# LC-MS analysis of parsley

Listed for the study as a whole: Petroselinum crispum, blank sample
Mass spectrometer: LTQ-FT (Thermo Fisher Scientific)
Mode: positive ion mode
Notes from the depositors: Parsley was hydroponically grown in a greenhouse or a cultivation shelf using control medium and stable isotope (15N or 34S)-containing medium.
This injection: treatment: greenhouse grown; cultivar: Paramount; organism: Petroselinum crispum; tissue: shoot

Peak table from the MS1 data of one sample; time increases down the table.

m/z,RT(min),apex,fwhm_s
1027.3548,13.10,6.1e4,21
811.2696,13.10,4.2e4,15
1189.4052,13.10,2.9e4,15
525.1215,13.13,9.1e4,19
666.2448,13.13,4.7e4,17
650.0128,13.13,4.7e4,22
613.8955,13.13,3.8e4,31
416.1759,13.13,3.5e4,24
581.5667,13.16,6.7e4,29
388.1811,13.16,5.0e4,19
523.1866,13.16,5.0e4,24
613.8700,13.16,4.6e4,11
690.5997,13.16,3.7e4,13
668.2322,13.16,3.7e4,19
384.1496,13.16,3.0e4,21
849.9620,13.16,3.0e4,13
441.9891,13.16,2.9e4,24
705.1846,13.19,1.0e5,22
684.2551,13.19,8.2e4,22
1065.3098,13.26,8.2e4,18
738.1501,13.26,3.3e4,20
593.1918,13.29,1.2e5,13
476.1604,13.29,3.5e4,26
448.1656,13.29,3.2e4,17
1407.4248,13.29,3.0e4,13
1044.3817,13.32,1.2e5,20
183.0861,13.32,1.2e5,35
1386.4964,13.32,3.7e4,17
864.3181,13.35,6.2e4,22
783.2156,13.38,3.9e4,20
581.5995,13.41,6.4e4,17
193.0696,13.41,5.3e4,11
480.4520,13.41,4.7e4,17
442.0153,13.41,3.0e4,15
193.0702,13.44,1.2e5,7
581.5914,13.47,5.5e4,20
526.2005,13.47,5.2e4,11
480.4455,13.47,3.8e4,13
736.6693,13.47,3.5e4,20
690.6292,13.47,3.3e4,37
552.5132,13.47,3.1e4,20
234.0968,13.50,7.7e4,8
630.1079,13.50,6.1e4,12
526.2093,13.50,5.7e4,17
650.0196,13.50,4.9e4,6
613.9064,13.50,4.5e4,13
736.6861,13.50,4.0e4,15
690.6439,13.50,3.5e4,15
588.0974,13.50,3.1e4,13
850.0139,13.50,3.0e4,24
526.2178,13.53,3.5e4,11
231.0265,13.53,3.4e4,12
225.0598,13.57,3.3e4,24
607.1708,13.57,3.2e4,18
210.0972,13.60,3.3e4,12
207.0497,13.63,5.9e4,18
272.0875,13.66,1.3e5,13
581.5724,13.66,6.8e4,15
526.1814,13.66,6.4e4,11
358.0798,13.66,4.6e4,11
207.0499,13.69,6.9e4,19
225.0604,13.69,4.6e4,18
552.4743,13.69,2.8e4,7
183.0862,13.72,1.0e5,16
270.1181,13.72,2.8e4,17
581.5553,13.75,6.8e4,11
487.0690,13.75,6.7e4,12
649.9720,13.75,5.8e4,11
382.0824,13.75,3.9e4,11
581.5634,13.78,6.7e4,18
526.1725,13.78,6.5e4,7
1381.1464,13.78,5.1e4,10
480.4240,13.78,4.8e4,38
552.4812,13.78,4.1e4,10
249.0365,13.81,1.1e5,7
257.0845,13.81,5.9e4,5
613.8620,13.81,4.8e4,11
480.4183,13.81,4.5e4,14
580.1534,13.81,4.0e4,12
228.1068,13.84,7.7e4,5
346.1702,13.84,3.1e4,12
337.0891,13.86,9.1e4,9
864.3177,13.86,8.3e4,9
207.0491,13.86,5.4e4,29
355.1231,13.86,3.2e4,10
742.2052,13.86,2.9e4,7
459.1106,13.89,8.3e4,5
643.1474,13.89,6.4e4,7
234.0970,13.89,6.2e4,9
1026.3686,13.89,4.8e4,5
685.2381,13.89,4.4e4,5
885.2469,13.89,4.2e4,9
206.1022,13.89,3.6e4,9
343.1233,13.89,3.2e4,14
330.1394,13.89,2.9e4,12
622.2179,13.92,1.3e5,9
329.1440,13.92,1.1e5,7
641.2488,13.92,9.2e4,7
526.1737,13.92,7.3e4,17
658.2758,13.92,3.9e4,10
340.1602,13.95,1.0e5,6
645.1630,13.95,9.2e4,8
356.1183,13.95,8.1e4,17
638.2132,13.95,7.8e4,15
442.0023,13.95,5.4e4,15
461.1850,13.95,3.3e4,14
137.0804,13.95,3.1e4,17
613.8895,13.98,1.1e5,12
354.1390,13.98,1.1e5,8
736.6618,13.98,1.0e5,14
690.6225,13.98,9.2e4,25
1122.3614,13.98,8.8e4,15
348.0701,13.98,8.8e4,8
480.4361,13.98,8.6e4,11
552.5016,13.98,8.3e4,19
849.9930,13.98,7.1e4,11
621.1864,13.98,7.0e4,12
610.5678,13.98,6.8e4,15
637.2175,13.98,6.8e4,10
567.2491,13.98,6.7e4,4
845.0782,13.98,6.6e4,17
340.1234,13.98,6.6e4,6
622.2544,13.98,6.2e4,10
559.4512,13.98,5.4e4,15
441.9965,13.98,5.3e4,12
472.2021,13.98,4.8e4,7
483.0725,13.98,4.7e4,15
1227.7314,13.98,4.5e4,14
789.2794,13.98,4.5e4,24
284.0972,13.98,4.4e4,14
381.0343,13.98,4.3e4,19
502.2754,13.98,4.3e4,17
1129.4091,13.98,4.0e4,19
409.2646,13.98,3.8e4,19
334.8500,13.98,3.7e4,12
381.0389,13.98,3.5e4,31
671.9647,13.98,3.0e4,17
1113.4422,13.98,3.0e4,17
844.0872,13.98,2.8e4,19
315.7179,13.98,2.8e4,17
425.0036,13.98,2.8e4,20
574.1545,14.00,1.3e5,8
380.1660,14.00,1.2e5,5
750.2051,14.00,1.2e5,13
967.4212,14.00,1.2e5,15
342.1756,14.00,1.2e5,7
964.8271,14.00,1.1e5,19
612.6471,14.00,1.1e5,17
959.6794,14.00,1.1e5,15
962.2465,14.00,1.0e5,19
517.7179,14.00,1.0e5,15
738.2667,14.00,1.0e5,7
1120.6141,14.00,1.0e5,19
516.9741,14.00,9.9e4,15
338.1443,14.00,9.7e4,7
928.2703,14.00,9.5e4,8
1124.1150,14.00,9.3e4,17
570.1708,14.00,9.3e4,7
914.2891,14.00,9.0e4,8
460.2019,14.00,8.6e4,20
294.1181,14.00,8.4e4,7
748.6443,14.00,8.2e4,13
747.0897,14.00,8.0e4,17
482.1071,14.00,8.0e4,12
677.0226,14.00,7.9e4,20
762.2647,14.00,7.8e4,8
519.2122,14.00,7.6e4,20
518.8378,14.00,7.5e4,15
1127.6387,14.00,7.5e4,19
310.1492,14.00,7.4e4,8
673.2221,14.00,7.3e4,12
847.0678,14.00,7.2e4,17
675.7508,14.00,7.0e4,13
562.0730,14.00,7.0e4,20
674.4836,14.00,6.5e4,15
841.1266,14.00,6.4e4,15
1125.8743,14.00,6.1e4,25
613.1584,14.00,5.8e4,7
560.1811,14.00,5.8e4,8
400.1810,14.00,5.8e4,7
613.6919,14.00,5.4e4,12
630.1805,14.00,5.1e4,7
563.8348,14.00,5.0e4,22
564.7199,14.00,5.0e4,20
483.7221,14.00,4.8e4,17
479.8514,14.00,4.8e4,13
966.1219,14.00,4.8e4,13
324.1285,14.00,4.6e4,10
577.2334,14.00,4.5e4,7
482.4248,14.00,4.5e4,13
252.1076,14.00,4.5e4,12
480.4919,14.00,4.4e4,15
450.5055,14.00,4.3e4,13
426.1966,14.00,4.3e4,8
298.1494,14.00,4.2e4,10
480.8132,14.00,4.1e4,15
358.1701,14.00,4.1e4,7
242.1233,14.00,4.0e4,22
520.3385,14.00,4.0e4,15
517.3459,14.00,3.8e4,13
